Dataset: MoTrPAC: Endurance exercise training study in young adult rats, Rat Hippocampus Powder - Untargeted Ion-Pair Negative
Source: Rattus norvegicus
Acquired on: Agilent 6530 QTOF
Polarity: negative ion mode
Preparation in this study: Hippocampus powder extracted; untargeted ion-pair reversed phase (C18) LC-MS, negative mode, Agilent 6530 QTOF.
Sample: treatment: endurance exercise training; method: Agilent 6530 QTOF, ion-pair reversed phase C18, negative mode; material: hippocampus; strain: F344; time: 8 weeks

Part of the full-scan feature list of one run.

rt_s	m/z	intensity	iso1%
422	880.015	1.2e3	-
422	1087.955	1.2e3	-
422	364.918	1.2e3	-
423	474.980	2.4e3	-
423	550.112	1.7e3	-
423	608.957	1.3e3	-
424	362.987	2.8e3	-
424	624.913	1.5e3	-
424	610.890	1.5e3	-
424	646.895	1.4e3	-
424	438.965	1.1e3	-
426	460.964	1.2e3	-
427	672.260	3.5e3	38
427	96.970	2.6e3	-
427	496.963	2.2e3	-
427	372.960	1.4e3	-
427	217.003	1.3e3	-
427	498.893	1.2e3	-
428	347.103	5.3e3	-
428	930.056	2.8e3	-
428	991.166	1.8e3	-
428	1048.078	1.8e3	-
428	1028.022	1.5e3	-
428	916.034	1.4e3	-
428	1032.191	1.4e3	-
428	686.156	1.3e3	-
429	1010.210	4.1e3	46
429	914.101	3.2e3	45
429	459.032	2.6e3	-
429	328.937	2.5e3	-
429	818.058	2.2e3	-
429	908.072	1.8e3	-
429	812.043	1.6e3	-
429	178.019	1.5e3	-
430	963.156	5.0e3	41
430	468.129	4.3e3	23
430	906.134	3.7e3	38
430	612.069	2.7e3	-
430	894.050	2.5e3	55
430	652.046	2.1e3	-
430	746.109	2.1e3	-
431	982.151	3.2e3	41
431	820.089	2.0e3	-
431	700.074	1.6e3	-
431	832.099	1.5e3	-
431	809.156	1.4e3	-
432	698.078	4.5e3	-
432	638.024	4.2e3	27
432	1131.236	1.4e3	-
432	778.039	1.2e3	-
432	943.624	1.1e3	-
432	963.094	1.1e3	-
433	601.078	4.2e3	45
433	1015.637	3.7e3	86
433	1012.629	3.4e3	89
433	1062.020	1.9e3	-
433	966.003	1.8e3	-
433	612.572	1.6e3	-
433	346.297	1.6e3	-
433	408.013	1.5e3	-
433	655.993	1.5e3	-
433	766.086	1.4e3	-
433	772.101	1.4e3	-
433	730.086	1.2e3	-
433	951.608	1.2e3	-
434	576.030	4.1e3	28
434	1037.930	4.0e3	-
434	1031.986	3.6e3	-
434	1006.149	2.8e3	-
434	954.614	2.8e3	72
434	1064.625	2.1e3	101
434	1010.025	1.4e3	-
434	1023.622	1.4e3	-
434	842.069	1.3e3	-
434	826.107	1.2e3	-
435	952.138	2.5e3	33
435	674.337	2.0e3	-
435	856.100	1.9e3	44
435	802.028	1.9e3	-
435	699.081	1.7e3	-
435	798.025	1.6e3	-
435	270.932	1.4e3	-
435	880.034	1.3e3	-
435	1086.136	1.3e3	61
435	673.090	1.2e3	-
435	319.043	1.2e3	-
435	1075.617	1.2e3	75
436	726.042	2.2e3	-
436	603.050	1.8e3	-
437	804.046	1.8e3	-
437	508.108	1.7e3	-
438	1105.111	2.8e3	51
438	1023.100	2.4e3	-
438	966.098	1.9e3	42
438	1064.069	1.6e3	-
438	289.033	1.3e3	-
438	421.971	1.2e3	-
439	404.047	2.7e3	-
439	566.106	2.5e3	-
439	1029.115	2.3e3	-
